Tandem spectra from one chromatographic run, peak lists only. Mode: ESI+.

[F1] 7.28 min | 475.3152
moz = [133.0890, 149.0621, 318.2128, 339.2293, 472.3081, 472.8044, 473.3529, 475.3134]
abundance = [9, 4, 6, 10, 23, 17, 100, 63]

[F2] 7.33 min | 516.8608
moz = [133.0890, 149.0628, 177.1145, 179.0048, 197.0161, 362.7380, 514.3188]
abundance = [100, 39, 50, 44, 39, 51, 91]

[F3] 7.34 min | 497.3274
moz = [89.0618, 133.0894, 149.0633, 177.1139, 311.2028, 494.3181, 494.8164, 495.3204, 497.3285]
abundance = [9, 9, 4, 6, 4, 20, 7, 8, 100]

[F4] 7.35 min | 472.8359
moz = [89.0626, 105.0384, 133.0892, 163.0791, 197.0123, 277.1038, 337.1134, 407.0638]
abundance = [56, 39, 100, 46, 48, 44, 54, 37]

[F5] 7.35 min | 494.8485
moz = [89.0619, 105.0333, 133.0887, 144.0798, 149.0632, 177.1170, 285.0749]
abundance = [70, 36, 100, 42, 55, 73, 52]

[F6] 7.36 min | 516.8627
moz = [89.0618, 133.0875]
abundance = [71, 100]

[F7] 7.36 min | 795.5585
moz = [663.4707, 795.5552]
abundance = [1, 100]

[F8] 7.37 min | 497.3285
moz = [89.0641, 133.0881, 215.0246, 357.2377, 472.3101, 472.8028, 494.3174, 494.8161, 495.3238, 497.3281]
abundance = [13, 10, 6, 6, 6, 7, 25, 34, 9, 100]

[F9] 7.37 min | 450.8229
moz = [89.0621, 133.0882, 149.0612, 177.1150, 197.0147, 233.0739, 277.1012, 407.0617, 408.0618]
abundance = [99, 39, 100, 53, 61, 34, 35, 61, 35]

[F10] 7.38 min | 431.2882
moz = [89.0624, 105.0326, 149.0625, 215.0265, 428.2778, 428.7804, 429.3243, 431.2890]
abundance = [5, 4, 9, 5, 13, 12, 100, 20]

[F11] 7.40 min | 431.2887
moz = [89.0594, 105.0356, 149.0640, 160.9902, 179.0065, 197.0141, 215.0246, 251.0858, 285.0681, 311.3006, 407.0595, 428.2783, 428.7752, 429.3249, 431.2842]
abundance = [6, 6, 9, 4, 6, 11, 14, 4, 6, 4, 5, 16, 15, 100, 31]

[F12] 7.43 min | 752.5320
moz = [337.1107, 752.5333]
abundance = [2, 100]

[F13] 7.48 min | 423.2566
moz = [134.9866, 152.9973, 162.9817, 180.9924, 181.9957, 199.0038, 237.0564]
abundance = [11, 43, 31, 100, 4, 16, 4]

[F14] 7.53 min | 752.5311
moz = [267.0594, 299.0659, 399.0784, 752.5298]
abundance = [1, 1, 2, 100]

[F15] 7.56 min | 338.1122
moz = [105.0350, 149.0611, 197.0136, 207.0545, 338.1138]
abundance = [15, 12, 15, 17, 100]

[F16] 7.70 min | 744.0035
moz = [89.0626, 133.0876, 141.1662, 155.1048, 166.0911, 177.1125, 188.1048, 221.1442, 285.2823, 337.1071, 407.0628, 743.9941]
abundance = [38, 100, 16, 24, 42, 43, 16, 24, 20, 25, 40, 32]

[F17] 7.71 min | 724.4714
moz = [89.0624, 124.0814, 133.0881, 134.0918, 144.0795, 155.1018, 166.0916, 177.1146, 178.1213, 188.1048, 221.1418, 254.1471, 289.1681, 308.2352, 333.1931, 337.1112, 365.1388, 377.2225, 721.5187, 721.9604, 722.5228, 724.4701]
abundance = [8, 2, 11, 2, 5, 2, 5, 5, 3, 4, 2, 2, 2, 2, 3, 4, 2, 4, 17, 3, 8, 100]

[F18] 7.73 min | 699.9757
moz = [89.0616, 133.0882, 134.0904, 144.0795, 166.0899, 177.1149, 188.1015, 221.1418, 289.1722, 333.1914, 337.1089, 365.1414, 377.2259, 385.2567, 407.0615]
abundance = [72, 100, 17, 53, 24, 79, 20, 28, 15, 37, 46, 19, 19, 16, 75]

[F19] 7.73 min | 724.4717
moz = [85.0998, 89.0608, 133.0871, 144.0820, 166.0924, 177.1170, 188.1070, 308.2321, 337.1093, 365.1430, 721.5129, 721.9869, 722.5312, 724.4680]
abundance = [3, 9, 7, 5, 3, 5, 6, 3, 5, 3, 24, 5, 8, 100]

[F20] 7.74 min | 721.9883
moz = [117.0935, 133.0879, 144.0804, 166.0944, 177.1140, 184.0776, 333.1931, 337.1094, 365.1461, 377.2184, 421.2422]
abundance = [51, 100, 72, 60, 88, 79, 41, 60, 50, 63, 42]

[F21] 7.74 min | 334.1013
moz = [105.0357, 149.0620, 150.0665, 197.0151, 215.0240]
abundance = [44, 100, 11, 5, 6]

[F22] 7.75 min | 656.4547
moz = [89.0603, 133.0890, 144.0775, 146.0977, 155.1031, 166.0920, 177.1144, 178.1188, 221.1403, 286.2165, 333.1982, 337.1079, 338.1130, 339.1188, 340.1124, 375.2098, 377.2218, 419.2401, 421.2499]
abundance = [40, 71, 23, 6, 8, 10, 29, 8, 13, 7, 11, 78, 100, 59, 9, 9, 18, 6, 9]

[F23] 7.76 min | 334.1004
moz = [105.0356, 106.0370, 149.0622, 150.0648, 197.0170, 215.0233]
abundance = [23, 5, 100, 13, 6, 8]

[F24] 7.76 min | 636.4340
moz = [71.0883, 89.0621, 133.0874, 144.0808, 149.0653, 155.0988, 166.0920, 177.1150, 188.1086, 325.2024, 329.3062, 333.1967, 337.1097, 338.1120, 377.2209, 421.2445, 443.2989, 633.4099, 633.4592, 633.9104, 634.4595]
abundance = [10, 43, 51, 24, 9, 8, 14, 39, 11, 15, 8, 32, 18, 10, 16, 12, 9, 41, 100, 14, 25]

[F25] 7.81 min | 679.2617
moz = [337.1086, 338.1140, 365.1404, 366.1435, 677.4890]
abundance = [48, 9, 100, 21, 12]

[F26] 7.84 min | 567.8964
moz = [89.0604, 133.0872, 144.0782, 166.0924, 175.0973, 177.1144, 188.1067, 282.2864, 300.2920, 333.1964, 337.1112, 377.2245, 407.0628, 421.2498]
abundance = [53, 100, 57, 16, 16, 30, 15, 14, 15, 19, 13, 25, 21, 14]

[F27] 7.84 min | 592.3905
moz = [89.0626, 188.1067, 337.1145, 338.1172, 589.4349, 589.8828, 590.3865, 590.4421, 592.3884]
abundance = [5, 3, 7, 3, 53, 4, 3, 23, 100]

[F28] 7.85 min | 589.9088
moz = [89.0613, 102.0700, 105.0340, 133.0897, 337.1087, 399.0821]
abundance = [87, 56, 56, 100, 73, 55]

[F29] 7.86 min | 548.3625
moz = [89.0605, 133.0882, 144.0764, 149.0618, 166.0952, 177.1163, 233.0813, 234.0844, 337.1088, 338.1104, 377.2221, 545.3513, 545.4085, 545.8560, 546.3638, 546.4164, 548.3621]
abundance = [7, 5, 2, 3, 4, 4, 6, 2, 36, 6, 2, 8, 25, 7, 4, 8, 100]

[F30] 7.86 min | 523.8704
moz = [89.0614, 133.0891, 149.0628, 166.0930, 177.1144, 337.1133, 341.3072, 375.2091, 419.2293]
abundance = [43, 100, 22, 16, 48, 18, 14, 14, 18]

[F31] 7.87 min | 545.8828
moz = [89.0628, 133.0868, 166.0991, 177.1155, 233.0812, 333.1931, 337.1089, 338.1108, 377.2207]
abundance = [8, 19, 6, 8, 19, 6, 100, 22, 6]

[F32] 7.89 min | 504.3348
moz = [89.0598, 133.0900, 134.0935, 215.0249, 333.1989, 501.3278, 501.3802, 501.8274, 502.3282, 502.3886, 504.3340]
abundance = [9, 9, 5, 5, 4, 10, 49, 11, 5, 22, 100]

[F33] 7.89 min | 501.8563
moz = [89.0633, 133.0870, 144.0781, 177.1144]
abundance = [86, 100, 95, 37]

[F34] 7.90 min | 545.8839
moz = [133.0881, 233.0845, 337.1077, 338.1142]
abundance = [6, 14, 100, 21]

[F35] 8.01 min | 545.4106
moz = [233.0814, 337.1089, 338.1147, 339.2298, 545.4086]
abundance = [6, 37, 7, 3, 100]

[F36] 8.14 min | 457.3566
moz = [105.0376, 149.0620, 337.1173, 457.3560]
abundance = [6, 11, 5, 100]

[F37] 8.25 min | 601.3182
moz = [177.0332, 179.0689, 259.0361, 261.1129, 315.1007, 337.1140, 365.1396, 366.1442, 407.0568, 471.1830, 499.2467, 501.2677, 527.2468, 545.2551, 546.2659, 601.3213]
abundance = [5, 16, 13, 8, 37, 7, 30, 9, 7, 13, 15, 12, 20, 20, 6, 100]

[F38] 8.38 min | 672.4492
moz = [71.0879, 133.0859, 149.0635, 184.0782, 333.1919, 337.1093, 365.1400, 672.4440]
abundance = [5, 10, 6, 5, 5, 9, 9, 100]

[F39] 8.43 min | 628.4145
moz = [89.0619, 133.0884, 144.0772, 264.2725, 333.1930, 337.1063, 625.0442, 628.4159]
abundance = [7, 10, 6, 5, 5, 10, 6, 100]

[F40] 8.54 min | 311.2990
moz = [105.0337, 149.0620, 309.1303]
abundance = [38, 100, 6]

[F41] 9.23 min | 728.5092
moz = [117.0910, 175.1356, 184.0742, 337.1079, 365.1474, 389.2517, 447.3019, 448.3066, 505.3342, 563.3817, 621.4171, 666.4888, 667.4890, 679.4717, 725.5051, 725.8408, 726.1693, 726.5081, 726.8453, 728.5057]
abundance = [3, 3, 40, 7, 4, 4, 5, 3, 3, 7, 3, 3, 3, 3, 42, 48, 30, 16, 9, 100]

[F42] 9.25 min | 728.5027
moz = [117.0924, 175.1367, 184.0755, 186.1258, 337.1080, 338.1140, 389.2531, 447.2984, 505.3360, 542.4965, 563.3815, 621.4162, 666.4891, 679.4600, 725.4124, 725.5027, 725.8400, 726.1744, 726.4141, 726.5132, 726.8461, 728.5046]
abundance = [6, 2, 35, 3, 18, 3, 3, 6, 4, 3, 3, 4, 2, 3, 2, 44, 44, 40, 2, 15, 5, 100]

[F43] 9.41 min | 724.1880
moz = [117.0927, 157.1055, 157.1251, 175.1338, 233.1748, 337.1065, 371.2444, 380.2476, 389.2574, 409.2683, 438.7892, 447.2968, 467.3156, 467.8145, 496.3387, 496.8344, 497.3427, 525.3618, 525.8583, 563.3776, 621.4232, 679.4613]
abundance = [82, 65, 55, 54, 51, 97, 49, 54, 52, 73, 66, 67, 100, 47, 73, 64, 43, 64, 43, 40, 68, 56]

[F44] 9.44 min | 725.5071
moz = [99.0816, 117.0922, 175.1317, 215.1455, 337.1041, 380.2498, 389.2570, 409.2748, 438.2896, 439.2950, 447.2971, 467.3128, 496.3368, 496.8301, 505.3388, 525.3582, 554.3823, 563.3799, 622.4188, 679.4550, 680.4738, 725.5067]
abundance = [6, 10, 7, 6, 6, 13, 6, 8, 7, 5, 13, 11, 9, 7, 10, 10, 8, 7, 6, 11, 5, 100]

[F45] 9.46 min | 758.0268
moz = [117.0920, 184.0748, 505.3430, 563.3810, 756.5118, 758.0272]
abundance = [5, 100, 4, 4, 6, 70]

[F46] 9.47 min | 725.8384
moz = [117.0921, 157.1039, 175.1349, 337.1108, 351.2241, 365.1412, 380.2470, 389.2498, 408.2679, 409.2719, 409.7684, 447.3009, 448.3016, 467.3103, 467.8091, 496.3347, 505.3387, 525.3533, 563.3802, 621.4184, 679.4564, 725.8394]
abundance = [8, 4, 7, 8, 6, 4, 11, 6, 5, 9, 4, 10, 4, 10, 7, 4, 10, 7, 6, 6, 6, 100]

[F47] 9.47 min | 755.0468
moz = [115.0763, 117.0922, 146.9853, 157.1041, 157.1233, 175.1370, 184.0751, 186.1218, 215.1491, 233.1784, 337.1089, 389.2573, 447.2972, 505.3334, 563.3719, 564.3759, 621.4203, 622.4153, 679.4744, 697.4827, 737.5008]
abundance = [17, 29, 17, 9, 20, 25, 100, 13, 9, 12, 24, 19, 26, 17, 13, 9, 14, 8, 8, 11, 9]

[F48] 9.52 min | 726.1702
moz = [87.0478, 117.0936, 157.1250, 175.1346, 233.1788, 337.1086, 371.2417, 380.2478, 389.2544, 409.2694, 438.2961, 447.2953, 467.3116, 467.8078, 496.3325, 505.3359, 525.3525, 554.3845, 563.3852, 621.4253, 679.4633, 726.1749]
abundance = [9, 16, 8, 11, 7, 10, 7, 14, 10, 13, 21, 15, 21, 11, 11, 14, 12, 8, 9, 10, 11, 100]

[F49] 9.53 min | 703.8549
moz = [115.0773, 117.0923, 175.1342, 184.0759, 185.0794, 365.1395, 366.1387]
abundance = [10, 11, 8, 100, 5, 85, 14]

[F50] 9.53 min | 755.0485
moz = [115.0761, 117.0921, 146.9836, 184.0744, 337.1098, 447.3032, 505.3359, 551.5004, 697.4911]
abundance = [9, 12, 15, 100, 25, 13, 12, 10, 16]

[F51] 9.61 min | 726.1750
moz = [117.0922, 157.1219, 186.1273, 337.1061, 351.2299, 380.2516, 389.2530, 409.2633, 409.7719, 438.2910, 438.7968, 447.2969, 467.3111, 496.8344, 505.3447, 525.3567, 525.8492, 554.3822, 563.3790, 622.4224, 679.4620, 726.1710]
abundance = [9, 6, 6, 6, 6, 8, 10, 13, 5, 15, 8, 13, 16, 10, 5, 8, 8, 10, 6, 6, 7, 100]

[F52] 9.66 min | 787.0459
moz = [99.0825, 117.0923, 175.1333, 184.0749, 185.0781, 186.1262, 233.1762, 331.2101, 337.1056, 389.2514, 447.2979, 448.3031, 505.3383, 506.3436, 563.3891, 621.4202, 622.4259, 679.4647, 680.4659, 737.5074, 785.5418, 787.0479]
abundance = [3, 4, 5, 31, 3, 3, 2, 3, 5, 6, 6, 2, 7, 3, 4, 4, 3, 6, 2, 4, 10, 100]

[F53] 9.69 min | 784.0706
moz = [99.0821, 108.0871, 115.0767, 117.0907, 157.1058, 175.1324, 184.0754, 186.1274, 215.1396, 331.2149, 337.1072, 389.2536, 447.2939, 505.3384, 563.3771, 564.3893, 577.5234, 621.4241, 622.4379, 624.6245, 679.4584, 725.5153]
abundance = [14, 9, 11, 15, 11, 11, 100, 9, 9, 13, 11, 16, 33, 18, 24, 9, 9, 20, 10, 9, 12, 9]

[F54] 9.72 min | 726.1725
moz = [108.0879, 117.0926, 175.1356, 186.1253, 233.1755, 313.2047, 337.1038, 351.2289, 380.2494, 389.2558, 409.2719, 438.2894, 447.2910, 467.3127, 496.3322, 496.8376, 505.3348, 563.3798, 583.9037, 621.4203, 679.4700, 726.1735]
abundance = [5, 7, 9, 5, 6, 5, 6, 6, 14, 6, 8, 10, 12, 10, 8, 5, 7, 7, 6, 8, 7, 100]

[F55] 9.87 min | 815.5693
moz = [115.0754, 117.0917, 157.1052, 175.1358, 184.0751, 186.1271, 215.1481, 233.1755, 273.1903, 291.2180, 337.1120, 389.2511, 447.2960, 505.3375, 563.3806, 621.4234, 622.4326, 679.4682, 737.4999, 738.5119, 795.5466, 815.5674]
abundance = [2, 3, 4, 3, 7, 3, 2, 2, 2, 2, 4, 6, 5, 6, 6, 5, 3, 5, 4, 2, 2, 100]

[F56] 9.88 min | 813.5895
moz = [99.0814, 115.0769, 117.0915, 157.1222, 175.1340, 184.0747, 186.1256, 233.1785, 273.1868, 331.2088, 337.1089, 389.2542, 447.2974, 505.3413, 506.3375, 563.3763, 621.4277, 679.4636, 680.4677, 737.4928, 738.5089, 795.5478]
abundance = [43, 37, 74, 40, 52, 100, 37, 44, 21, 22, 43, 83, 75, 51, 26, 90, 59, 87, 23, 42, 20, 37]

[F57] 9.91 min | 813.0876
moz = [99.0827, 115.0766, 117.0915, 157.1076, 175.1344, 184.0750, 186.1260, 233.1767, 291.2206, 331.2140, 337.1048, 389.2530, 447.2951, 505.3352, 563.3807, 564.3773, 621.4254, 622.4198, 679.4568, 680.4620, 737.5015, 795.5550]
abundance = [38, 24, 61, 38, 52, 100, 46, 36, 18, 32, 42, 57, 57, 51, 56, 18, 73, 27, 53, 23, 67, 31]

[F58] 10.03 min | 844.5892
moz = [99.0831, 117.0926, 157.1044, 175.1358, 186.1268, 215.1450, 255.1594, 291.2204, 337.1033, 371.2426, 389.2580, 447.2951, 505.3375, 563.3822, 564.3778, 621.4265, 679.4632, 737.4966, 738.5171, 795.5427, 841.5902, 844.5872]
abundance = [3, 6, 3, 6, 7, 3, 3, 4, 5, 3, 4, 8, 6, 7, 3, 6, 3, 5, 4, 5, 3, 100]

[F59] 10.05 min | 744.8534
moz = [117.0934, 157.1240, 175.1338, 184.0735, 186.1265, 215.1491, 380.2495, 389.2547, 409.7738, 429.2839, 438.2899, 447.2950, 467.3116, 496.3400, 496.8312, 505.3357, 554.3721, 563.3792, 621.4236, 679.4647, 737.4994, 744.8515]
abundance = [16, 7, 12, 11, 9, 7, 11, 10, 9, 7, 20, 10, 19, 12, 13, 10, 12, 11, 8, 13, 8, 100]

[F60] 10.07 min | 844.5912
moz = [117.0914, 157.1042, 157.1214, 175.1327, 186.1259, 215.1438, 233.1779, 313.1989, 389.2527, 447.2937, 505.3382, 563.3806, 564.3873, 621.4278, 622.4206, 679.4637, 680.4675, 737.5052, 795.5464, 841.9250, 842.2499, 844.5876]
abundance = [5, 3, 3, 5, 6, 3, 4, 2, 7, 6, 10, 8, 3, 7, 3, 6, 3, 7, 4, 2, 3, 100]

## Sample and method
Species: Homo sapiens
MS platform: maXis
Preparation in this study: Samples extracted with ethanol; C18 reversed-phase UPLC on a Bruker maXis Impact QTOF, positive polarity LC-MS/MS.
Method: C18 RP-UPLC maXis Impact positive mode
Material: feces
Clinical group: healthy late preterm infant
Tags: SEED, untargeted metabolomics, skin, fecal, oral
